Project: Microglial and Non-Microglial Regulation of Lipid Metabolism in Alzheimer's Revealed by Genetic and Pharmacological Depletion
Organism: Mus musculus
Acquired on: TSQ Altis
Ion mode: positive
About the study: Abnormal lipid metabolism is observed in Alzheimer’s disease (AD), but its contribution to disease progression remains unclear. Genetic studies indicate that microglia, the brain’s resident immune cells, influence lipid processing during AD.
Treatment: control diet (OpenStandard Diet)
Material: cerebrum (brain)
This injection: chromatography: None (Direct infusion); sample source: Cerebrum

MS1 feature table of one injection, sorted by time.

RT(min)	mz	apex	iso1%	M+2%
5.08	890.2	2.0e5	-	-
5.08	934.1	2.0e5	-	-
5.08	974.1	1.8e5	-	-
5.09	982.5	2.0e5	-	-
5.09	906.5	2.0e5	-	-
5.09	607.9	1.9e5	-	-
5.12	976.0	2.0e5	-	-
5.13	951.3	1.8e5	-	-
5.13	610.1	1.5e5	-	-
5.14	929.2	2.1e5	-	-
5.14	905.1	1.0e5	-	-
5.17	993.1	1.9e5	-	-
5.17	975.2	1.9e5	-	-
5.17	958.2	1.5e5	-	-
5.18	934.5	2.0e5	-	-
5.18	992.2	1.9e5	-	-
5.20	931.1	2.1e5	-	-
5.20	715.1	2.0e5	-	-
5.20	922.2	2.0e5	-	-
5.21	890.9	1.9e5	-	-
5.21	888.2	1.8e5	-	-
5.22	974.8	2.1e5	-	-
5.25	989.8	2.1e5	-	-
5.25	892.0	1.8e5	-	-
5.28	685.8	2.1e5	-	-
5.28	874.3	2.1e5	-	-
5.28	699.2	1.9e5	-	-
5.29	964.3	2.1e5	-	-
5.29	666.3	1.7e5	-	-
5.30	865.2	1.8e5	-	-
5.30	649.8	1.6e5	-	-
5.32	622.3	2.1e5	-	-
5.32	937.7	2.0e5	-	-
5.32	949.3	1.6e5	-	-
5.33	926.1	1.9e5	-	-
5.34	664.7	2.0e5	-	-
5.34	969.2	2.0e5	-	-
5.36	981.3	2.1e5	-	-
5.36	665.9	1.5e5	-	-
5.37	957.3	2.0e5	-	-
5.37	909.0	2.0e5	-	-
5.37	606.2	1.9e5	-	-
5.37	948.2	1.9e5	-	-
5.38	621.8	2.1e5	-	-
5.40	992.9	1.9e5	-	-
5.40	960.1	1.7e5	-	-
5.41	979.8	2.1e5	-	-
5.42	977.5	2.0e5	-	-
5.44	689.9	2.1e5	-	-
5.44	917.6	2.1e5	-	-
5.46	965.3	1.9e5	-	-
5.46	608.6	1.7e5	-	-
5.48	947.4	2.0e5	-	-
5.48	939.1	1.3e5	-	-
5.49	662.8	2.1e5	-	-
5.49	968.7	2.0e5	-	-
5.49	934.2	1.8e5	-	-
5.50	864.0	1.9e5	-	-
5.53	961.0	2.1e5	-	-
5.53	960.4	1.7e5	-	-
5.54	975.3	2.1e5	-	-
5.56	991.3	2.1e5	-	-
5.57	946.3	1.3e5	-	-
5.60	960.7	2.1e5	-	-
5.60	644.8	2.0e5	-	-
5.60	607.1	2.0e5	-	-
5.61	656.9	1.8e5	-	-
5.64	970.4	2.1e5	-	-
5.64	979.4	1.9e5	-	-
5.64	712.9	1.6e5	-	-
5.65	892.2	1.8e5	-	-
5.66	924.2	2.0e5	-	-
5.69	665.2	2.0e5	-	-
5.69	912.2	1.9e5	-	-
5.69	901.3	1.9e5	-	-
5.72	953.0	2.1e5	-	-
5.73	973.6	1.7e5	-	-
5.76	919.2	2.1e5	-	-
5.77	877.1	2.1e5	-	-
5.77	984.0	2.1e5	-	-
5.78	873.2	2.0e5	-	-
5.78	666.7	1.9e5	-	-
5.80	977.5	2.0e5	-	-
5.80	684.2	1.4e5	-	-
5.81	664.9	2.1e5	-	-
5.81	947.6	2.1e5	-	-
5.82	921.2	2.1e5	-	-
5.82	987.5	1.9e5	96	-
5.84	705.0	1.9e5	-	-
5.84	964.5	1.8e5	-	-
5.84	946.1	1.3e5	-	-
5.85	933.9	2.1e5	-	-
5.85	980.6	2.0e5	-	-
5.85	650.0	2.0e5	-	-
5.86	995.0	2.1e5	-	-
5.86	978.1	2.0e5	-	-
5.86	890.0	1.7e5	-	-
5.89	912.4	2.1e5	-	-
5.89	965.2	2.0e5	-	-
5.91	983.6	1.6e5	-	-
5.93	990.3	2.0e5	-	-
5.93	974.3	1.6e5	-	-
5.95	947.4	1.6e5	-	-
5.96	995.2	2.0e5	-	-
5.96	684.2	1.4e5	-	-
5.97	980.3	1.8e5	-	-
5.97	664.9	1.8e5	-	-
5.97	976.0	1.7e5	-	-
6.00	959.2	2.1e5	-	-
6.01	987.9	2.1e5	-	-
6.03	667.1	2.0e5	-	-
6.03	965.1	2.0e5	-	-
6.03	917.4	1.8e5	-	-
6.03	992.5	1.6e5	-	-
6.04	859.2	1.3e5	-	-
6.05	966.7	2.1e5	-	-
6.05	898.4	1.8e5	-	-
6.07	672.3	2.1e5	-	-
6.08	929.1	2.1e5	-	-
6.11	985.0	2.1e5	-	-
6.13	952.6	2.1e5	-	-
6.13	977.4	2.0e5	-	-
6.13	689.8	1.9e5	-	-
6.15	932.1	1.8e5	-	-
6.17	902.1	1.5e5	-	-
6.19	994.5	2.1e5	-	-
6.19	935.1	2.1e5	-	-
6.19	992.1	2.1e5	-	-
6.19	893.2	1.5e5	-	-
6.20	608.3	1.9e5	-	-
6.20	876.0	1.9e5	-	-
6.21	991.5	2.0e5	-	-
6.21	937.5	1.9e5	-	-
6.21	944.5	1.8e5	-	-
6.24	987.1	1.4e5	-	-
6.25	991.2	2.1e5	-	-
6.25	990.1	1.7e5	-	-
6.27	952.9	2.0e5	-	-
6.29	975.0	2.0e5	-	-
6.29	958.3	1.9e5	-	-
6.31	949.8	1.9e5	-	-
6.32	993.0	2.0e5	-	-
6.33	922.5	2.1e5	-	-
6.35	928.2	2.1e5	-	-
6.35	880.1	1.8e5	-	-
6.36	895.1	1.9e5	-	-
6.36	947.5	1.9e5	-	-
6.39	995.4	2.0e5	-	-
6.40	950.9	2.1e5	-	-
6.41	989.7	2.1e5	-	-
6.43	919.1	2.1e5	-	-
6.45	980.9	2.0e5	-	-
6.48	664.7	1.7e5	-	-
6.49	891.0	2.1e5	-	-
6.49	650.2	2.0e5	-	-
6.51	987.8	2.1e5	-	-
6.51	961.3	2.0e5	-	-
6.51	983.4	1.8e5	-	-
6.52	948.8	2.1e5	-	-
6.52	689.9	2.0e5	-	-
6.52	982.3	1.8e5	-	-
6.53	610.0	2.1e5	-	-
6.53	980.5	1.9e5	-	-
6.53	913.1	1.8e5	-	-
6.55	925.0	2.1e5	-	-
6.55	957.0	2.0e5	-	-
6.56	966.3	2.1e5	-	-
6.56	986.3	2.0e5	-	-
6.56	969.1	2.0e5	-	-
6.56	666.6	1.8e5	-	-
6.57	622.1	1.8e5	-	-
6.59	989.2	2.1e5	-	-
6.61	934.2	1.9e5	-	-
6.63	661.9	2.1e5	-	-
6.63	608.8	1.8e5	-	-
6.63	705.2	1.6e5	-	-
6.65	976.2	1.8e5	-	-
6.68	944.4	2.1e5	-	-
6.68	983.2	2.1e5	-	-
6.68	950.0	2.0e5	-	-
6.68	891.4	1.9e5	-	-
6.68	920.3	1.9e5	-	-
6.69	995.2	1.9e5	-	-
6.71	874.1	1.8e5	-	-
6.71	910.0	1.4e5	-	-
6.72	922.4	1.7e5	-	-
6.73	625.9	2.1e5	-	-
6.75	897.0	2.1e5	-	-
6.75	957.3	2.0e5	91	-
6.76	865.3	2.0e5	-	-
6.76	950.4	2.0e5	-	-
6.77	965.1	1.4e5	-	-
6.80	664.9	2.1e5	-	-
6.80	923.2	1.9e5	-	-
6.80	911.5	1.6e5	-	-
6.80	980.1	1.5e5	-	-
6.81	966.2	2.1e5	-	-
6.83	610.1	1.8e5	-	-
6.84	903.3	1.9e5	-	-
6.85	870.2	1.7e5	-	-
6.87	930.2	2.1e5	-	-
6.88	961.1	1.8e5	85	-
6.89	971.1	2.0e5	-	-
6.91	884.1	2.1e5	-	-
6.91	705.9	1.4e5	-	-
6.92	939.1	2.0e5	-	-
6.92	946.2	1.9e5	-	-
6.93	827.1	2.1e5	-	-
6.95	636.7	1.8e5	-	-
